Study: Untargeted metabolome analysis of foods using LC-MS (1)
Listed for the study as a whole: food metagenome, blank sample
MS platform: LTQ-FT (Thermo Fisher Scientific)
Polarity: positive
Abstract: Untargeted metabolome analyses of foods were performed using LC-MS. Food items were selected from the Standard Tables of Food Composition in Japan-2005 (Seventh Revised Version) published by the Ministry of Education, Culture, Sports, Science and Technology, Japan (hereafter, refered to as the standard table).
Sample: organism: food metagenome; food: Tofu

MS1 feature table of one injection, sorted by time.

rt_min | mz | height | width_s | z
69.52 | 1083.542 | 4.7e4 | 20 | -
69.56 | 1054.555 | 1.4e5 | 18 | 2
69.56 | 1056.065 | 5.2e4 | 18 | 1
69.59 | 583.258 | 3.9e4 | 33 | -
69.59 | 1078.059 | 2.6e4 | 11 | -
69.64 | 629.261 | 6.4e4 | 19 | 1
69.64 | 613.852 | 3.6e4 | 13 | -
69.64 | 962.240 | 2.9e4 | 13 | -
69.64 | 519.210 | 2.1e4 | 9 | -
69.67 | 725.428 | 1.5e5 | 22 | 1
69.67 | 1051.552 | 1.0e5 | 20 | 1
69.67 | 626.443 | 5.7e4 | 22 | 1
69.67 | 1098.520 | 3.2e4 | 26 | -
69.67 | 1217.606 | 2.9e4 | 13 | -
69.67 | 915.510 | 2.6e4 | 22 | 2
69.67 | 1120.626 | 2.5e4 | 11 | -
69.67 | 581.384 | 2.3e4 | 13 | -
69.71 | 731.474 | 1.3e5 | 24 | 1
69.71 | 1089.531 | 6.0e4 | 50 | -
69.71 | 1080.366 | 4.1e4 | 22 | -
69.71 | 1082.547 | 4.1e4 | 37 | -
69.71 | 583.759 | 2.3e4 | 26 | -
69.71 | 747.090 | 1.9e4 | 22 | -
69.74 | 585.416 | 1.0e5 | 22 | 1
69.74 | 423.363 | 5.7e4 | 22 | 1
69.74 | 889.498 | 2.3e4 | 29 | -
69.78 | 550.447 | 6.9e4 | 22 | 1
69.78 | 1169.477 | 2.5e4 | 18 | -
69.78 | 549.395 | 2.2e4 | 22 | -
69.81 | 582.757 | 5.9e4 | 33 | -
69.81 | 1090.035 | 3.0e4 | 20 | -
69.81 | 1120.595 | 2.1e4 | 13 | -
69.86 | 1062.547 | 1.1e5 | 16 | 2
69.90 | 1067.531 | 6.2e4 | 9 | -
69.96 | 1027.513 | 3.0e4 | 14 | -
70.01 | 574.770 | 8.9e4 | 68 | 2
70.01 | 603.271 | 6.0e4 | 42 | 2
70.01 | 1096.024 | 5.5e4 | 14 | -
70.05 | 1096.518 | 1.6e5 | 61 | 2
70.05 | 1088.535 | 8.6e4 | 59 | -
70.05 | 536.432 | 7.0e4 | 21 | -
70.09 | 408.278 | 4.1e4 | 81 | -
70.09 | 561.197 | 3.9e4 | 28 | -
70.09 | 1067.304 | 3.8e4 | 21 | -
70.09 | 673.223 | 3.5e4 | 32 | -
70.09 | 966.111 | 2.7e4 | 26 | -
70.09 | 1064.773 | 2.5e4 | 22 | -
70.09 | 615.784 | 2.5e4 | 38 | -
70.09 | 1083.167 | 2.4e4 | 16 | -
70.09 | 1074.830 | 2.2e4 | 28 | 1
70.09 | 613.687 | 2.2e4 | 10 | -
70.13 | 1069.006 | 1.3e5 | 27 | -
70.13 | 1068.395 | 8.7e4 | 21 | 2
70.13 | 1067.610 | 7.3e4 | 21 | -
70.13 | 562.950 | 6.9e4 | 28 | -
70.13 | 614.739 | 6.9e4 | 27 | -
70.13 | 1072.281 | 6.6e4 | 22 | 1
70.13 | 562.070 | 6.4e4 | 28 | -
70.13 | 964.820 | 6.3e4 | 15 | -
70.13 | 1067.849 | 6.0e4 | 20 | -
70.13 | 213.921 | 5.6e4 | 21 | -
70.13 | 967.417 | 5.3e4 | 22 | -
70.13 | 516.972 | 5.2e4 | 28 | -
70.13 | 610.564 | 5.0e4 | 28 | -
70.13 | 1066.628 | 4.8e4 | 27 | -
70.13 | 517.717 | 4.7e4 | 30 | -
70.13 | 1072.949 | 4.6e4 | 21 | 1
70.13 | 1127.637 | 4.2e4 | 22 | -
70.13 | 1073.170 | 3.7e4 | 24 | 1
70.13 | 1066.421 | 3.3e4 | 24 | -
70.13 | 1076.623 | 3.1e4 | 13 | -
70.13 | 1081.005 | 2.9e4 | 8 | -
70.13 | 1074.054 | 2.9e4 | 26 | -
70.13 | 1077.297 | 2.7e4 | 17 | -
70.13 | 1076.845 | 2.7e4 | 15 | -
70.13 | 1061.832 | 2.7e4 | 15 | -
70.13 | 1099.026 | 2.6e4 | 37 | -
70.13 | 1061.611 | 2.2e4 | 19 | -
70.18 | 613.856 | 8.8e4 | 19 | -
70.18 | 612.644 | 6.6e4 | 32 | -
70.18 | 1068.183 | 4.9e4 | 21 | -
70.18 | 1068.297 | 4.6e4 | 22 | 2
70.18 | 563.829 | 3.5e4 | 25 | -
70.18 | 343.266 | 3.1e4 | 28 | -
70.18 | 1065.767 | 3.1e4 | 10 | 1
70.18 | 1065.983 | 2.7e4 | 19 | 3
70.18 | 1064.561 | 2.6e4 | 13 | -
70.18 | 1065.549 | 2.5e4 | 18 | -
70.18 | 1063.792 | 2.4e4 | 26 | -
70.18 | 1107.506 | 2.4e4 | 22 | -
70.18 | 1062.919 | 2.2e4 | 16 | -
70.18 | 1064.124 | 2.0e4 | 27 | -
70.22 | 1069.126 | 1.6e5 | 27 | -
70.22 | 1068.586 | 1.6e5 | 21 | -
70.22 | 1071.008 | 1.1e5 | 25 | -
70.22 | 962.239 | 6.3e4 | 20 | -
70.22 | 750.200 | 5.9e4 | 28 | -
70.22 | 677.015 | 5.5e4 | 23 | -
70.22 | 1067.957 | 5.2e4 | 30 | -
70.22 | 364.269 | 3.6e4 | 32 | -
70.22 | 726.438 | 3.6e4 | 21 | -
70.22 | 1067.078 | 3.3e4 | 27 | 3
70.22 | 1066.855 | 3.3e4 | 26 | -
70.22 | 214.122 | 3.0e4 | 27 | -
70.22 | 822.523 | 2.8e4 | 18 | -
70.22 | 1065.869 | 1.9e4 | 26 | 3
70.26 | 843.093 | 8.1e4 | 30 | -
70.26 | 1098.028 | 6.4e4 | 61 | -
70.26 | 560.320 | 4.8e4 | 32 | -
70.26 | 518.462 | 3.1e4 | 20 | -
70.26 | 1218.607 | 2.9e4 | 16 | -
70.26 | 808.581 | 2.7e4 | 32 | -
70.26 | 1065.219 | 2.6e4 | 30 | -
70.26 | 1075.397 | 2.4e4 | 30 | -
70.29 | 1089.036 | 8.9e4 | 59 | -
70.29 | 599.397 | 6.3e4 | 27 | -
70.29 | 441.374 | 5.8e4 | 27 | -
70.29 | 1065.647 | 2.8e4 | 24 | -
70.29 | 923.306 | 2.6e4 | 19 | -
70.32 | 635.416 | 1.1e5 | 25 | 1
70.32 | 617.406 | 9.6e4 | 27 | 1
70.32 | 1075.181 | 2.3e4 | 9 | -
70.36 | 1453.306 | 4.5e4 | 20 | -
70.36 | 962.251 | 4.4e4 | 11 | -
70.36 | 437.349 | 3.6e4 | 16 | -
70.40 | 1089.544 | 4.2e4 | 13 | -
70.43 | 985.541 | 1.5e5 | 26 | 1
70.43 | 228.196 | 2.0e4 | 16 | -
70.50 | 557.203 | 9.3e4 | 14 | 1
70.50 | 837.466 | 2.7e4 | 16 | 1
70.50 | 603.771 | 2.7e4 | 17 | 2
70.50 | 390.268 | 2.5e4 | 27 | -
70.57 | 1169.481 | 2.1e4 | 12 | -
70.57 | 615.280 | 2.0e4 | 18 | -
70.60 | 583.256 | 2.9e4 | 33 | -
70.66 | 944.532 | 4.2e4 | 85 | 1
70.70 | 999.533 | 2.7e4 | 12 | -
70.70 | 1017.491 | 2.1e4 | 16 | 2
70.73 | 597.379 | 1.2e5 | 19 | 1
70.73 | 893.491 | 9.0e4 | 17 | 1
70.73 | 928.531 | 4.1e4 | 19 | 1
70.73 | 1009.510 | 2.0e4 | 17 | 2
70.77 | 439.357 | 1.2e5 | 19 | 1
70.77 | 603.426 | 1.1e5 | 19 | 1
70.77 | 735.469 | 9.6e4 | 19 | 1
70.77 | 495.741 | 4.8e4 | 21 | 2
70.77 | 928.525 | 4.8e4 | 16 | 1
70.77 | 457.368 | 4.5e4 | 19 | 1
70.77 | 503.726 | 3.9e4 | 19 | 2
70.77 | 933.484 | 3.0e4 | 23 | 1
70.77 | 498.394 | 3.0e4 | 17 | 1
70.77 | 421.347 | 2.6e4 | 17 | 1
70.77 | 930.467 | 2.3e4 | 13 | 2
70.80 | 883.470 | 2.3e4 | 23 | 1
70.80 | 990.530 | 2.3e4 | 17 | 2
70.80 | 1011.420 | 1.9e4 | 17 | -
70.84 | 1031.544 | 4.0e4 | 15 | 1
70.87 | 1070.063 | 2.6e4 | 13 | -
70.87 | 390.267 | 2.0e4 | 42 | -
70.87 | 939.496 | 1.9e4 | 84 | -
70.95 | 943.527 | 7.9e4 | 84 | -
70.95 | 1087.571 | 2.2e4 | 20 | -
70.99 | 1357.648 | 7.0e4 | 18 | 1
71.28 | 927.531 | 3.5e4 | 19 | -
71.31 | 743.437 | 4.8e4 | 24 | 1
71.39 | 883.468 | 6.4e4 | 20 | 1
71.39 | 567.404 | 3.1e4 | 26 | 1
71.44 | 822.513 | 6.2e4 | 60 | 1
71.44 | 1172.586 | 3.3e4 | 18 | 1
71.49 | 1009.501 | 6.9e4 | 20 | 1
71.49 | 1156.061 | 4.3e4 | 15 | 1
71.49 | 1357.651 | 2.5e4 | 24 | 1
71.53 | 679.325 | 1.6e5 | 17 | 2
71.57 | 914.547 | 9.1e4 | 21 | -
71.57 | 425.378 | 3.9e4 | 17 | 1
71.57 | 915.564 | 3.9e4 | 13 | 1
71.57 | 817.434 | 2.3e4 | 21 | 1
71.60 | 957.506 | 3.6e4 | 21 | 1
71.71 | 574.769 | 2.4e4 | 19 | 2
71.78 | 808.571 | 2.4e4 | 96 | -
71.84 | 1128.576 | 2.7e4 | 15 | -
71.95 | 1032.549 | 2.7e4 | 18 | -
71.95 | 568.251 | 2.6e4 | 35 | -
71.99 | 1044.568 | 4.5e4 | 27 | -
71.99 | 391.284 | 4.3e4 | 1527 | -
71.99 | 677.019 | 3.6e4 | 27 | -
71.99 | 1057.868 | 3.0e4 | 23 | -
71.99 | 610.564 | 2.5e4 | 33 | -
72.03 | 249.206 | 7.2e4 | 37 | -
72.03 | 559.764 | 6.9e4 | 38 | -
72.03 | 266.233 | 5.7e4 | 37 | -
72.03 | 1049.564 | 4.9e4 | 33 | -
72.03 | 516.971 | 2.9e4 | 27 | -
72.03 | 1038.632 | 2.4e4 | 23 | -
72.03 | 1062.545 | 2.2e4 | 43 | -
72.03 | 1187.169 | 2.2e4 | 31 | -
72.08 | 423.362 | 1.4e5 | 23 | 1
72.08 | 717.458 | 1.0e5 | 21 | 1
72.08 | 1058.523 | 9.0e4 | 31 | 2
72.08 | 617.405 | 8.8e4 | 23 | 1
